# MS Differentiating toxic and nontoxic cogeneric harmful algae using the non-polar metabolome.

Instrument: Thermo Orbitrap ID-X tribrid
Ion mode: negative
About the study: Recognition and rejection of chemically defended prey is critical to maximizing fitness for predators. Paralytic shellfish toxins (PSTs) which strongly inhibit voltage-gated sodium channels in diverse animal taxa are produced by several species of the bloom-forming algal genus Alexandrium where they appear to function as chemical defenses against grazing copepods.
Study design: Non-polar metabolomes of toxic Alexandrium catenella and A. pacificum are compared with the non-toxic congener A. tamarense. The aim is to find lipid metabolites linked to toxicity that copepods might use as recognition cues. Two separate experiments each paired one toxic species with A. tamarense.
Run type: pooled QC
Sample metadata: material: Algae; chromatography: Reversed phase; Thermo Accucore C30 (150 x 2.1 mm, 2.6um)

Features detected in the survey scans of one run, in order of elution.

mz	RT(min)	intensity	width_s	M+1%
383.353	3.69	1.6e5	4	-
765.625	3.69	1.5e5	8	-
595.494	3.69	1.4e5	5	-
1045.576	3.69	1.4e5	3	78
291.008	3.69	1.4e5	11	-
824.572	3.69	1.4e5	7	-
647.598	3.69	1.4e5	8	-
649.541	3.69	1.4e5	7	-
551.469	3.69	1.4e5	13	-
844.594	3.69	1.3e5	4	-
983.595	3.69	7.9e5	4	63
847.569	3.69	7.5e5	4	55
293.176	3.69	3.4e5	8	-
817.514	3.69	2.8e5	5	60
913.498	3.69	2.4e5	4	74
984.679	3.69	2.4e5	6	53
679.588	3.69	2.0e5	10	-
621.521	3.69	1.9e5	7	-
231.932	3.69	1.7e5	8	-
311.296	3.69	1.6e5	4	-
719.619	3.69	1.3e5	9	-
693.429	3.70	8.3e5	3	39
746.469	3.70	6.4e5	4	-
770.498	3.70	5.8e5	4	41
880.599	3.70	4.4e5	5	29
299.099	3.70	3.9e5	9	-
481.427	3.70	3.2e5	8	47
411.221	3.70	2.9e5	4	-
607.530	3.70	2.9e5	8	37
758.498	3.70	2.7e5	4	53
702.503	3.70	2.3e5	11	-
579.499	3.70	2.2e5	8	-
1361.919	3.70	2.1e5	3	107
691.588	3.70	2.0e5	9	51
455.422	3.70	2.0e5	4	-
811.498	3.70	2.0e5	7	-
720.448	3.70	1.9e5	4	54
735.615	3.70	1.7e5	9	-
623.562	3.70	1.6e5	6	-
982.490	3.70	1.6e5	3	-
565.483	3.70	1.5e5	11	-
981.488	3.70	1.5e5	6	-
1029.509	3.70	1.4e5	8	-
958.611	3.71	6.1e5	6	61
686.500	3.71	4.2e5	4	51
686.477	3.71	4.1e5	4	38
621.546	3.71	3.9e5	9	57
845.542	3.71	3.3e5	4	48
521.459	3.71	3.1e5	8	37
823.569	3.71	2.7e5	6	-
664.516	3.71	2.6e5	6	-
863.601	3.71	2.5e5	4	43
605.551	3.71	2.5e5	7	41
159.975	3.71	2.2e5	7	-
677.609	3.71	1.8e5	7	-
649.614	3.71	1.6e5	8	48
523.474	3.71	1.5e5	7	-
665.572	3.71	1.4e5	10	50
694.607	3.71	1.4e5	9	-
465.432	3.71	1.4e5	7	-
795.527	3.71	1.3e5	2	-
721.635	3.71	1.3e5	10	-
695.526	3.72	2.8e5	4	-
509.459	3.72	2.3e5	5	-
843.582	3.72	1.8e5	6	-
721.599	3.72	1.5e5	9	44
968.684	3.72	1.5e5	6	69
1101.251	3.72	1.5e5	4	91
539.469	3.72	1.4e5	7	-
815.453	3.72	1.4e5	4	-
1279.811	3.72	1.3e5	2	-
1239.652	3.73	3.8e5	4	71
451.416	3.73	2.4e5	8	-
747.510	3.73	1.8e5	3	-
1161.635	3.73	1.6e5	4	84
259.002	3.73	1.3e5	10	-
693.495	3.73	1.3e5	4	-
507.443	3.74	3.8e5	5	34
933.539	3.74	2.8e5	7	68
373.010	3.74	2.0e5	4	-
308.998	3.74	1.5e5	16	-
794.506	3.75	6.2e5	5	25
521.495	3.75	5.5e5	11	35
842.579	3.75	3.8e5	6	-
688.516	3.75	3.8e5	4	49
789.516	3.75	3.3e5	4	58
715.500	3.75	3.1e5	4	45
647.537	3.75	2.8e5	4	41
1043.561	3.75	2.6e5	6	76
693.471	3.75	2.0e5	4	36
405.017	3.75	1.5e5	14	-
479.091	3.75	1.3e5	7	-
816.519	3.76	4.5e5	4	42
439.416	3.76	3.4e5	10	34
830.496	3.76	1.7e5	5	-
861.499	3.76	1.7e5	4	-
670.482	3.76	1.6e5	3	-
1009.612	3.76	1.3e5	3	78
882.610	3.76	1.3e5	4	-
968.511	3.77	8.2e5	4	31
635.453	3.77	5.1e5	4	47
748.498	3.77	3.9e5	3	39
1027.583	3.77	2.7e5	3	49
649.577	3.77	2.7e5	9	42
906.632	3.77	2.3e5	3	58
794.488	3.77	2.0e5	2	-
887.514	3.77	2.0e5	4	50
634.505	3.77	2.0e5	3	-
902.637	3.77	1.8e5	9	-
815.532	3.77	1.6e5	5	-
709.526	3.77	1.5e5	5	53
1087.551	3.77	1.5e5	3	73
831.538	3.77	1.3e5	2	-
916.535	3.78	5.9e5	2	60
607.567	3.78	3.8e5	3	38
905.544	3.78	3.7e5	4	67
963.549	3.78	3.7e5	5	64
698.469	3.78	3.2e5	3	-
453.432	3.78	2.4e5	3	24
630.473	3.78	2.3e5	3	-
649.468	3.78	2.0e5	6	58
609.521	3.78	1.9e5	3	-
323.013	3.78	1.6e5	13	-
776.545	3.78	1.3e5	3	-
423.007	3.78	1.3e5	30	-
765.516	3.79	2.5e5	4	57
1759.194	3.79	1.9e5	2	109
647.434	3.79	1.4e5	2	-
1451.092	3.79	1.3e5	2	-
912.582	3.80	8.3e5	9	-
1455.056	3.80	2.2e5	2	-
1897.243	3.80	1.4e5	7	105
667.469	3.81	1.9e5	2	-
784.558	3.81	2.7e5	3	-
1713.183	3.81	1.3e5	7	72
1712.180	3.84	1.6e5	7	-
597.452	3.84	1.4e5	6	46
879.595	3.85	7.1e5	9	-
1519.088	3.85	2.1e5	4	92
851.624	3.85	1.3e5	6	-
784.574	3.86	2.7e5	7	50
785.565	3.86	1.8e5	6	59
837.652	3.86	1.6e5	6	-
1607.172	3.87	5.3e5	7	102
1544.161	3.87	2.4e5	4	100
716.487	3.87	1.9e5	5	-
173.436	3.87	1.3e5	4	-
695.445	3.89	1.4e5	6	-
913.586	3.90	4.5e5	10	41
846.529	3.90	3.4e5	5	53
1365.950	3.90	2.5e5	3	89
591.416	3.90	1.8e5	3	-
730.503	3.90	1.3e5	4	-
639.495	3.90	1.3e5	4	55
972.627	3.91	6.7e5	4	56
688.516	3.91	5.6e5	3	46
1543.085	3.91	3.1e5	3	95
986.505	3.91	2.2e5	2	-
727.516	3.91	1.6e5	3	-
1043.561	3.92	5.0e5	3	87
585.328	3.92	4.7e5	4	20
772.558	3.92	4.5e5	4	60
748.484	3.92	4.5e5	3	-
623.562	3.92	3.6e5	4	46
635.562	3.92	3.1e5	9	36
521.459	3.92	2.3e5	4	-
631.334	3.92	1.9e5	4	-
605.551	3.92	1.7e5	4	53
679.588	3.92	1.7e5	3	-
649.468	3.92	1.6e5	5	-
825.532	3.92	1.5e5	3	-
700.477	3.92	1.5e5	4	-
935.555	3.92	1.5e5	4	49
522.462	3.92	1.3e5	3	-
671.510	3.92	4.6e5	6	48
586.484	3.92	3.3e5	3	47
481.427	3.92	2.6e5	7	40
861.517	3.92	2.5e5	3	65
551.506	3.92	2.2e5	3	33
819.451	3.92	1.8e5	3	60
621.546	3.92	1.7e5	9	-
523.474	3.92	1.4e5	16	-
465.432	3.92	1.3e5	3	-
550.449	3.93	6.6e5	4	36
1013.514	3.93	5.5e5	6	71
697.501	3.93	5.3e5	6	43
669.450	3.93	3.4e5	9	42
978.605	3.93	2.3e5	5	-
622.460	3.93	2.2e5	4	-
1615.130	3.93	2.1e5	3	112
811.475	3.93	2.0e5	4	57
770.579	3.93	1.6e5	3	-
745.511	3.93	1.5e5	3	-
638.500	3.93	1.4e5	5	-
762.529	3.94	6.4e5	6	37
1560.026	3.94	3.5e5	3	87
674.477	3.94	1.8e5	6	-
1433.001	3.95	3.1e5	3	95
851.508	3.95	3.0e5	4	54
862.626	3.95	2.4e5	4	49
